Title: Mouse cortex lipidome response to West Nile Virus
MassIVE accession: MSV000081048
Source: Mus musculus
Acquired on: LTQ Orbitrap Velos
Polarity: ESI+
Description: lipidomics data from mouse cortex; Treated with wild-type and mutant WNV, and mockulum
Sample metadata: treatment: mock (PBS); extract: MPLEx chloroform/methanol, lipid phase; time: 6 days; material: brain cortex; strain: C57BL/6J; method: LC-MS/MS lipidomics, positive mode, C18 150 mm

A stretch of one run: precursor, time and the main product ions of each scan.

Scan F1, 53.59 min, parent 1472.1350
main peaks [> 25 %] at m/z 184.0731.
other peaks [≤ 25 %] at m/z 124.9997, 185.0767, 186.0775.

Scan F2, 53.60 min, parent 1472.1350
main peaks [> 25 %] at m/z 735.6882, 736.8310, 737.6159, 749.8603.
other peaks [≤ 25 %] at m/z 734.9844, 738.6611, 750.7841, 751.6440, 819.9487, 918.6403, 919.5808, 920.8483, 1413.3676, 1421.9630, 1457.9054.

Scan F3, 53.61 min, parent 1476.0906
main peaks [> 25 %] at m/z 734.6665, 742.6293.
other peaks [≤ 25 %] at m/z 681.8480, 735.5719, 737.5643, 738.6837, 739.6143, 741.7640, 748.6438, 756.6884, 757.4998, 866.6801, 917.5645, 925.5883, 1415.0175, 1417.0253.

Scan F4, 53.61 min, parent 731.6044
main peaks [> 25 %] at m/z 347.2153, 469.5500, 586.3837, 607.7283, 713.5863.
other peaks [≤ 25 %] at m/z 497.3700, 565.0433, 623.5889.

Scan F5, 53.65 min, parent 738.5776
main peaks [> 25 %] at m/z 184.0730, 185.0766, 186.0773.
other peaks [≤ 25 %] at m/z 124.9996, 187.0807.

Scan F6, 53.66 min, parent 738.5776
main peaks [> 25 %] at m/z 183.9773, 185.0021, 186.0604.
other peaks [≤ 25 %] at m/z 187.0690, 482.4997, 499.4843.

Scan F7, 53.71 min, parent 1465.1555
main peaks [> 25 %] at m/z 731.6167, 734.7445, 917.8087, 1041.6113.
other peaks [≤ 25 %] at m/z 320.8927, 442.7277, 448.8277, 692.3134, 748.6794, 777.0381, 931.0311, 946.5831, 1117.9954, 1168.2520, 1177.0784, 1198.9200, 1382.0184, 1420.7063, 1431.6664.

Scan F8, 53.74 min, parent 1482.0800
main peaks [> 25 %] at m/z 734.6455, 735.6611, 744.5481, 746.6548, 747.6458, 748.5971, 986.2137, 1113.8719.
other peaks [≤ 25 %] at m/z 333.2492, 349.9005, 732.8508, 736.6740, 737.5917, 745.4941, 749.4735, 750.8630, 761.6381, 870.5109, 895.2723, 918.6201, 930.6135, 1114.5612, 1202.5848, 1275.6400, 1421.9580, 1423.1819, 1428.5764, 1471.0011.

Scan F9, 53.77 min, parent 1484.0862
main peaks [> 25 %] at m/z 734.6461, 735.7236.
other peaks [≤ 25 %] at m/z 652.0790, 736.5972, 745.6769, 748.7791, 749.8623, 750.6575, 764.6888, 1230.0278.

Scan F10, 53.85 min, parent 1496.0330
main peaks [> 25 %] at m/z 364.2971, 735.5803, 736.6284, 748.5332, 749.5546, 761.5899.
other peaks [≤ 25 %] at m/z 365.2392, 385.2393, 386.3782, 607.6399, 608.6228, 730.5791, 731.5381, 734.6083, 737.5026, 759.7106, 760.6543, 762.6381, 774.7092, 775.9098, 918.8615, 970.7897, 971.8514, 1001.3589, 1437.0768.

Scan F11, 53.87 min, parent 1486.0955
main peaks [> 25 %] at m/z 571.6380, 696.4448, 734.4768, 735.6698, 736.6898, 737.5553, 753.6106, 754.7260, 755.4871, 1119.2985.
other peaks [≤ 25 %] at m/z 570.6344, 678.2023, 694.6259, 695.6409, 738.6204, 751.5706, 878.7266, 1121.2416, 1132.0499, 1229.4103, 1294.1045, 1413.0597.

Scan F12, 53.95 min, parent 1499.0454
main peaks [> 25 %] at m/z 184.0730.
other peaks [≤ 25 %] at m/z 124.9995, 185.0766, 186.0774.

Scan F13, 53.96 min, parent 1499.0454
main peaks [> 25 %] at m/z 735.5994, 736.6021, 737.6023, 738.7013, 749.5569, 750.6708, 761.6580, 762.5980, 763.6038, 764.6861, 768.6053.
other peaks [≤ 25 %] at m/z 364.2144, 731.7548, 734.6108, 748.5895, 751.5684, 752.7350, 760.5881, 775.6808, 776.6987, 777.6960, 918.7120, 919.6742, 920.7031, 945.7968, 946.6515, 951.7748, 1439.2306.

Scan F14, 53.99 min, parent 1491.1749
main peaks [> 25 %] at m/z 731.6457, 760.6255, 761.6140, 943.6891, 944.6683.
other peaks [≤ 25 %] at m/z 732.6515, 745.6938, 774.6515.

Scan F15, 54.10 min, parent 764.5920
main peaks [> 25 %] at m/z 184.0730, 185.0767, 186.0774.
other peaks [≤ 25 %] at m/z 124.9997, 187.0808.

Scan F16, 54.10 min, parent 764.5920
main peaks [> 25 %] at m/z 184.0325, 185.0021, 186.0851.
other peaks [≤ 25 %] at m/z 187.0461, 188.0689, 480.4672, 481.8571, 623.6120, 721.7064, 755.0768.

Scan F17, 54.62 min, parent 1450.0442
main peaks [> 25 %] at m/z 364.2770, 365.2448, 724.5605, 725.5362, 726.6533.
other peaks [≤ 25 %] at m/z 361.3265, 362.3046, 366.2801, 484.3345, 583.5693, 584.6632, 585.5647, 707.7288, 946.9033, 947.8829, 948.8900.

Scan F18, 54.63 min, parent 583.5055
main peaks [> 25 %] at m/z 145.0961, 303.2423, 433.6703, 533.8448, 535.5029, 565.4086.
other peaks [≤ 25 %] at m/z 135.1246, 151.1172, 157.0894, 197.1817, 203.2055, 209.1033, 213.1497, 257.2471, 259.9054, 280.2752, 285.2885, 293.3052, 402.4608, 411.2523, 475.5618, 509.4191, 529.2770.

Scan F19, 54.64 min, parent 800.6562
main peaks [> 25 %] at m/z 184.0729, 198.0884.
other peaks [≤ 25 %] at m/z 124.9993, 139.0147, 185.0767, 186.0767, 676.8379.

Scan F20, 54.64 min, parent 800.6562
main peaks [> 25 %] at m/z 198.0927, 676.6698, 782.5540.
other peaks [≤ 25 %] at m/z 186.0446, 407.4832, 470.5217, 475.4278, 572.7197, 659.6643, 677.6050, 678.6935, 740.7135, 741.6028.

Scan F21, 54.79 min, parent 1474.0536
main peaks [> 25 %] at m/z 724.5297, 750.5723.
other peaks [≤ 25 %] at m/z 361.2188, 364.1749, 387.4041, 390.3311, 583.5212, 609.6906, 749.5318, 782.6490, 946.8171, 972.8889.

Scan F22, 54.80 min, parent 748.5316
main peaks [> 25 %] at m/z 184.0543, 704.4401, 705.4070.
other peaks [≤ 25 %] at m/z 364.3359, 385.2749, 386.2959, 387.3678, 481.2940, 482.3192, 603.7252, 605.6359, 606.6060, 607.6289, 624.6630, 625.6129, 748.5385.

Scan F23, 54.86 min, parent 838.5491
main peaks [> 25 %] at m/z 653.6165.
other peaks [≤ 25 %] at m/z 184.0294, 526.3499, 651.5641, 652.6028, 740.5753, 751.5715, 821.2894.

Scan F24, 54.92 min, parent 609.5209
main peaks [> 25 %] at m/z 269.2711, 279.2394, 281.3089, 285.2202, 287.3044, 305.2519, 517.5121, 535.5908, 591.4992.
other peaks [≤ 25 %] at m/z 131.1140, 141.0633, 144.9855, 147.0573, 161.1239, 169.1360, 171.1874, 197.1391, 203.1995, 225.2183, 259.2305, 267.2536, 271.2703, 329.3206, 355.1743, 421.4680, 445.3998, 553.3109, 573.5657.

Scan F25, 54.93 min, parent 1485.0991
main peaks [> 25 %] at m/z 1196.5273, 1399.6132.
other peaks [≤ 25 %] at m/z 327.2443, 722.7578, 922.6237, 1047.5969, 1230.9257.

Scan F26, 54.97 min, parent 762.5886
main peaks [> 25 %] at m/z 184.0396, 185.0848.
other peaks [≤ 25 %] at m/z 186.0885, 292.8088, 565.4515, 598.9561, 624.8951, 749.4167.

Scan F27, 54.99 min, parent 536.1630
main peaks [> 25 %] at m/z 149.0447, 281.0508, 299.0613, 344.9761, 415.0361.
other peaks [≤ 25 %] at m/z 147.0655, 167.0553, 221.0841, 223.0633, 225.0426, 239.0946, 326.9653, 341.0174, 359.0282.

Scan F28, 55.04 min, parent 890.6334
main peaks [> 25 %] at m/z 623.7270, 705.6697.
other peaks [≤ 25 %] at m/z 651.3467, 708.8975, 749.5238, 750.5551, 781.5531.

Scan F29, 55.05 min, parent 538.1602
main peaks [> 25 %] at m/z 149.0447, 151.0414, 281.0506, 282.0512, 283.0479, 299.0612, 300.0619, 301.0584, 346.9733, 417.0340.
other peaks [≤ 25 %] at m/z 147.0655, 150.0434, 167.0551, 169.0520, 221.0841, 223.0646, 225.0567, 239.0941, 328.9627, 341.0174, 342.0186, 343.0146, 344.9756, 345.9761, 359.0271, 361.0252, 415.0355, 416.0363.

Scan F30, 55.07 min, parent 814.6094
main peaks [> 25 %] at m/z 184.0730, 185.0767, 186.0773.
other peaks [≤ 25 %] at m/z 124.9996, 187.0808.

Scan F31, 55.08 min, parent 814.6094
main peaks [> 25 %] at m/z 183.9963, 185.0074, 185.9804.
other peaks [≤ 25 %] at m/z 166.0687, 526.4785, 673.5571, 716.4612.

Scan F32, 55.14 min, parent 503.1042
main peaks [> 25 %] at m/z 149.0446, 281.0505, 299.0611, 344.9755, 415.0355.
other peaks [≤ 25 %] at m/z 147.0653, 167.0550, 221.0839, 239.0944, 326.9660, 341.0165, 359.0273.

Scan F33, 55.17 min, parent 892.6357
main peaks [> 25 %] at m/z 385.7054, 568.6041, 590.3688, 627.6622, 707.3771, 709.5654, 794.7352, 832.6537, 857.7921, 874.5419.
other peaks [≤ 25 %] at m/z 266.0831, 341.3242, 372.1886, 419.6733, 506.5530, 518.3600, 526.2275, 578.2499, 608.1729, 625.7692, 645.2247, 740.4143, 742.3779, 812.8435, 833.7218, 856.5138, 860.6804, 863.0564.

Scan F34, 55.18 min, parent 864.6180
main peaks [> 25 %] at m/z 652.6450, 679.6672, 805.4100.
other peaks [≤ 25 %] at m/z 183.9438, 424.8044, 564.7368, 627.5409, 766.5657, 772.5774, 817.7405, 819.7166.

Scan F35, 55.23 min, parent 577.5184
main peaks [> 25 %] at m/z 239.1356, 265.2626, 577.5118.
other peaks [≤ 25 %] at m/z 122.9733, 135.0919, 149.0854, 151.0688, 177.1090, 179.1385, 193.1330, 247.2758, 257.1692, 263.2158, 266.2021, 267.0409, 279.2720, 292.9115, 303.1885, 321.2294, 339.3650, 503.4151, 521.5213.

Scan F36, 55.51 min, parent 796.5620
main peaks [> 25 %] at m/z 653.7273, 654.7567, 655.6757.
other peaks [≤ 25 %] at m/z 184.1092, 368.2836, 627.6368, 652.7028, 737.2408.

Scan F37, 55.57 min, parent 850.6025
main peaks [> 25 %] at m/z 491.4233.
other peaks [≤ 25 %] at m/z 831.2380.

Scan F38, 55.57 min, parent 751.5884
main peaks [> 25 %] at m/z 183.9407, 611.5890.
other peaks [≤ 25 %] at m/z 278.0757, 280.9487, 352.0982, 396.1980, 484.9102, 561.9618, 573.3329, 663.6752, 692.5366.

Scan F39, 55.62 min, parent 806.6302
main peaks [> 25 %] at m/z 217.8878, 590.3567, 645.3317, 651.6768, 659.3649, 665.3768, 771.6329, 792.8409.
other peaks [≤ 25 %] at m/z 504.1964, 635.8862, 647.5523, 710.2937, 738.3105, 749.5250, 770.4259, 788.5594.

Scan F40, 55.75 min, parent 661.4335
main peaks [> 25 %] at m/z 493.2497, 549.3124, 605.3751, 661.4373.
other peaks [≤ 25 %] at m/z 437.1871.

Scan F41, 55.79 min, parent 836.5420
main peaks [> 25 %] at m/z 184.1061.
other peaks [≤ 25 %] at m/z 185.0918, 550.8408, 552.3912, 554.3145, 651.1956, 651.9276, 777.6660, 778.7191, 793.5155, 819.0088.

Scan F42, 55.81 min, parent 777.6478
main peaks [> 25 %] at m/z 183.9469, 185.0462, 313.3692, 616.7413, 637.6557, 760.7616.
other peaks [≤ 25 %] at m/z 186.0450, 192.0222, 211.2614, 365.2230, 366.2384, 382.3438, 394.3495, 419.7827, 466.3100, 492.8652, 497.2293, 510.5139, 512.3877, 524.3613, 592.5893, 599.2811, 722.3406, 756.0919.

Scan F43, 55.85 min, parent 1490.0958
main peaks [> 25 %] at m/z 603.5970, 604.5706, 605.5863, 744.5854, 745.5948, 746.5710.

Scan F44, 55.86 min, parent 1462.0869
main peaks [> 25 %] at m/z 184.0731, 577.5188, 603.5350.
other peaks [≤ 25 %] at m/z 265.2512, 308.2907, 1157.1604, 1297.5051.

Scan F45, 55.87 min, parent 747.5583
main peaks [> 25 %] at m/z 184.0731, 606.5435.
other peaks [≤ 25 %] at m/z 95.0855, 121.1009, 124.9997, 135.1167, 185.0768, 186.0776, 266.2555, 604.5374, 605.5411.

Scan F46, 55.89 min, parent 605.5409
main peaks [> 25 %] at m/z 265.3014, 266.2563.
other peaks [≤ 25 %] at m/z 135.1153, 136.1118, 149.1358, 150.1577, 151.1912, 153.1212, 163.1683, 165.1720, 247.2683, 248.2786, 249.2747, 267.2353, 321.3064, 322.3106, 323.3032, 530.5845, 531.5685, 548.6097.

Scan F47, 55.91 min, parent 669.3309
main peaks [> 25 %] at m/z 295.2582, 340.0627, 652.1832.
other peaks [≤ 25 %] at m/z 277.2137, 650.2262.

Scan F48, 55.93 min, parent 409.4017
main peaks [> 25 %] at m/z 355.3178.
other peaks [≤ 25 %] at m/z 317.3596, 319.2968, 335.3279, 337.2995, 356.3628.

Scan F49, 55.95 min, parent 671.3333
main peaks [> 25 %] at m/z 295.3290, 297.2740, 654.3539.
other peaks [≤ 25 %] at m/z 296.3618, 339.9106, 341.0360, 341.9715, 653.4120.

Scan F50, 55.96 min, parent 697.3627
main peaks [> 25 %] at m/z 307.2851, 386.2738, 573.6295, 581.6937, 660.6343, 678.6791.
other peaks [≤ 25 %] at m/z 269.2265, 311.2383, 339.9226, 397.2039, 501.5629, 598.4054, 599.7147, 600.3508, 636.5316, 679.5441, 680.4691.

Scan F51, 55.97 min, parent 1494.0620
main peaks [> 25 %] at m/z 720.6172, 774.6481.
other peaks [≤ 25 %] at m/z 364.2762, 603.5754, 627.5892, 718.5768, 719.6156, 726.5830, 734.6931, 744.5599, 750.5390, 768.6359, 775.6793, 788.6487, 903.7133, 957.6779, 990.9531.
